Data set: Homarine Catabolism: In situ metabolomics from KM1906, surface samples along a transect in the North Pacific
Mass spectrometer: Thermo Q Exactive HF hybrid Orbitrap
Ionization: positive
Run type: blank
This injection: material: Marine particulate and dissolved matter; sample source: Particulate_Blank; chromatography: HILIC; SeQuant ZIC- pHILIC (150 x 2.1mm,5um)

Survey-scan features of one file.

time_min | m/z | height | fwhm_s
13.69 | 122.687 | 3.0e4 | 33
13.69 | 352.015 | 2.6e4 | 6
13.69 | 410.971 | 2.6e4 | 5
13.69 | 62.983 | 2.5e4 | 6
13.71 | 397.972 | 5.2e4 | 14
13.71 | 309.992 | 4.0e4 | 28
13.71 | 222.024 | 3.0e4 | 20
13.71 | 80.980 | 2.8e4 | 16
13.72 | 117.114 | 3.4e4 | 16
13.74 | 134.999 | 5.8e4 | 6
13.74 | 523.896 | 4.9e4 | 73
13.74 | 218.003 | 4.2e4 | 23
13.74 | 227.267 | 4.2e4 | 21
13.74 | 109.102 | 3.7e4 | 31
13.74 | 121.076 | 3.2e4 | 10
13.74 | 153.091 | 2.9e4 | 15
13.75 | 176.026 | 6.3e4 | 81
13.75 | 314.147 | 3.4e4 | 8
13.75 | 225.984 | 2.8e4 | 8
13.75 | 223.021 | 2.7e4 | 13
13.75 | 116.071 | 2.7e4 | 8
13.77 | 144.139 | 3.3e4 | 20
13.77 | 178.123 | 2.8e4 | 9
13.78 | 185.026 | 7.5e4 | 74
13.78 | 240.986 | 4.2e4 | 18
13.78 | 99.041 | 4.0e4 | 36
13.78 | 502.916 | 3.9e4 | 10
13.78 | 101.028 | 3.8e4 | 6
13.78 | 327.001 | 3.6e4 | 51
13.78 | 372.989 | 3.0e4 | 7
13.78 | 180.073 | 2.9e4 | 16
13.78 | 183.994 | 2.9e4 | 12
13.78 | 196.961 | 2.8e4 | 6
13.80 | 279.002 | 4.9e4 | 59
13.80 | 120.033 | 4.6e4 | 31
13.80 | 198.008 | 4.3e4 | 50
13.80 | 217.007 | 3.4e4 | 16
13.80 | 167.062 | 3.2e4 | 4
13.80 | 115.558 | 3.2e4 | 11
13.80 | 649.884 | 2.7e4 | 7
13.80 | 97.085 | 2.6e4 | 11
13.81 | 120.973 | 5.2e4 | 9
13.81 | 119.036 | 4.0e4 | 43
13.81 | 98.097 | 3.6e4 | 13
13.81 | 605.894 | 2.9e4 | 8
13.81 | 302.998 | 2.8e4 | 6
13.81 | 525.895 | 2.6e4 | 6
13.83 | 352.981 | 7.5e4 | 39
13.83 | 144.052 | 4.9e4 | 98
13.83 | 137.057 | 3.3e4 | 32
13.83 | 732.857 | 2.7e4 | 7
13.83 | 191.164 | 2.6e4 | 10
13.84 | 153.033 | 4.4e4 | 11
13.84 | 157.134 | 4.2e4 | 14
13.84 | 475.935 | 4.0e4 | 6
13.84 | 122.097 | 3.0e4 | 14
13.84 | 65.012 | 2.6e4 | 17
13.86 | 350.017 | 5.4e4 | 52
13.86 | 184.075 | 2.9e4 | 25
13.86 | 73.066 | 2.9e4 | 17
13.87 | 142.048 | 4.3e4 | 14
13.89 | 282.970 | 7.2e4 | 8
13.89 | 60.067 | 4.7e4 | 37
13.89 | 145.986 | 2.8e4 | 11
13.90 | 473.964 | 6.9e4 | 5
13.90 | 341.995 | 5.4e4 | 4
13.90 | 229.073 | 5.0e4 | 70
13.90 | 429.016 | 4.1e4 | 32
13.90 | 101.028 | 4.0e4 | 8
13.90 | 241.943 | 3.8e4 | 4
13.92 | 468.905 | 5.5e4 | 6
13.92 | 314.147 | 3.0e4 | 10
13.93 | 304.978 | 1.1e5 | 10
13.93 | 81.045 | 8.3e4 | 90
13.93 | 340.083 | 7.6e4 | 32
13.93 | 226.053 | 5.7e4 | 71
13.93 | 470.901 | 4.5e4 | 4
13.93 | 161.096 | 4.4e4 | 28
13.95 | 260.988 | 1.4e5 | 10
13.95 | 286.967 | 7.8e4 | 6
13.95 | 327.994 | 6.7e4 | 9
13.95 | 226.977 | 6.0e4 | 7
13.95 | 272.143 | 5.1e4 | 33
13.95 | 302.014 | 4.7e4 | 8
13.95 | 77.039 | 4.6e4 | 24
13.95 | 442.884 | 3.9e4 | 5
13.95 | 61.049 | 3.7e4 | 62
13.95 | 306.975 | 3.6e4 | 5
13.95 | 201.963 | 3.5e4 | 7
13.95 | 492.324 | 3.3e4 | 14
13.95 | 328.996 | 3.2e4 | 4
13.95 | 310.045 | 3.0e4 | 11
13.95 | 198.185 | 3.0e4 | 5
13.96 | 285.005 | 1.1e5 | 8
13.96 | 243.978 | 7.4e4 | 9
13.96 | 159.065 | 3.3e4 | 10
13.98 | 292.014 | 1.3e5 | 64
13.98 | 381.971 | 7.5e4 | 42
13.98 | 208.128 | 3.1e4 | 14
13.99 | 369.051 | 1.2e5 | 31
13.99 | 411.990 | 8.1e4 | 39
13.99 | 404.987 | 5.9e4 | 15
13.99 | 323.057 | 5.1e4 | 12
13.99 | 299.931 | 4.7e4 | 9
13.99 | 373.898 | 3.8e4 | 5
14.01 | 281.920 | 6.8e4 | 15
14.01 | 228.233 | 3.9e4 | 18
14.01 | 164.136 | 3.0e4 | 8
14.02 | 95.050 | 1.3e5 | 15
14.02 | 471.883 | 5.3e4 | 10
14.02 | 160.023 | 3.9e4 | 22
14.04 | 73.532 | 1.3e5 | 9
14.04 | 162.972 | 3.2e4 | 11
14.05 | 116.107 | 8.6e4 | 85
14.05 | 227.266 | 5.2e4 | 12
14.07 | 107.071 | 5.9e4 | 33
14.07 | 60.067 | 4.7e4 | 26
14.07 | 84.064 | 4.4e4 | 36
14.08 | 180.160 | 7.8e4 | 9
14.08 | 251.985 | 4.9e4 | 25
14.10 | 768.966 | 8.4e4 | 18
14.10 | 91.030 | 6.8e4 | 60
14.10 | 398.911 | 5.9e4 | 40
14.10 | 703.953 | 5.3e4 | 7
14.10 | 290.269 | 3.9e4 | 54
14.11 | 685.828 | 1.3e5 | 23
14.11 | 499.825 | 4.8e4 | 16
14.11 | 726.854 | 4.4e4 | 9
14.13 | 596.898 | 1.3e5 | 19
14.13 | 407.936 | 7.2e4 | 22
14.13 | 489.926 | 6.9e4 | 27
14.13 | 253.949 | 6.8e4 | 27
14.13 | 118.123 | 5.6e4 | 15
14.13 | 205.994 | 5.5e4 | 11
14.14 | 817.850 | 1.1e5 | 21
14.14 | 711.992 | 1.0e5 | 16
14.14 | 416.080 | 7.0e4 | 41
14.14 | 724.857 | 6.6e4 | 18
14.14 | 232.999 | 6.1e4 | 13
14.14 | 347.985 | 4.6e4 | 10
14.14 | 336.326 | 4.1e4 | 12
14.14 | 134.032 | 4.0e4 | 5
14.16 | 462.979 | 1.4e5 | 15
14.16 | 817.949 | 1.2e5 | 17
14.16 | 130.159 | 1.1e5 | 19
14.16 | 279.961 | 9.5e4 | 28
14.16 | 353.928 | 9.4e4 | 16
14.16 | 680.885 | 9.2e4 | 12
14.16 | 800.822 | 8.3e4 | 22
14.16 | 396.901 | 7.6e4 | 28
14.16 | 482.003 | 7.5e4 | 18
14.16 | 816.854 | 6.1e4 | 25
14.16 | 701.906 | 5.4e4 | 7
14.16 | 585.914 | 4.0e4 | 10
14.17 | 216.095 | 7.9e4 | 20
14.17 | 438.912 | 7.8e4 | 32
14.17 | 463.926 | 7.6e4 | 32
14.17 | 684.832 | 7.1e4 | 25
14.17 | 223.012 | 6.1e4 | 39
14.17 | 586.866 | 5.4e4 | 12
14.17 | 104.050 | 5.4e4 | 29
14.17 | 180.982 | 5.1e4 | 15
14.19 | 537.893 | 1.2e5 | 23
14.19 | 626.890 | 1.1e5 | 22
14.19 | 593.503 | 1.0e5 | 7
14.19 | 333.969 | 9.2e4 | 17
14.19 | 235.938 | 8.6e4 | 15
14.19 | 825.987 | 7.6e4 | 9
14.19 | 767.968 | 7.2e4 | 9
14.19 | 826.985 | 6.7e4 | 19
14.19 | 101.071 | 6.4e4 | 56
14.19 | 628.887 | 5.7e4 | 15
14.19 | 124.010 | 4.0e4 | 14
14.19 | 470.865 | 3.6e4 | 4
14.20 | 482.967 | 1.4e5 | 25
14.20 | 513.894 | 1.4e5 | 24
14.20 | 712.952 | 1.3e5 | 22
14.20 | 644.459 | 1.3e5 | 11
14.20 | 823.492 | 1.1e5 | 13
14.20 | 354.925 | 1.1e5 | 24
14.20 | 423.899 | 1.0e5 | 20
14.20 | 235.951 | 1.0e5 | 33
14.20 | 536.897 | 1.0e5 | 16
14.20 | 610.864 | 1.0e5 | 21
14.20 | 761.450 | 8.2e4 | 13
14.20 | 709.496 | 8.1e4 | 11
14.20 | 236.985 | 7.9e4 | 21
14.20 | 514.876 | 7.8e4 | 24
14.20 | 657.830 | 7.8e4 | 19
14.20 | 759.952 | 7.0e4 | 7
14.22 | 711.891 | 1.1e5 | 10
14.22 | 652.975 | 9.4e4 | 10
14.22 | 543.904 | 8.7e4 | 44
14.22 | 651.001 | 8.3e4 | 14
14.22 | 278.969 | 7.5e4 | 34
14.22 | 180.073 | 6.2e4 | 15
14.22 | 510.847 | 5.1e4 | 23
14.22 | 343.296 | 5.1e4 | 9
14.23 | 367.971 | 1.4e5 | 25
14.23 | 798.824 | 1.2e5 | 15
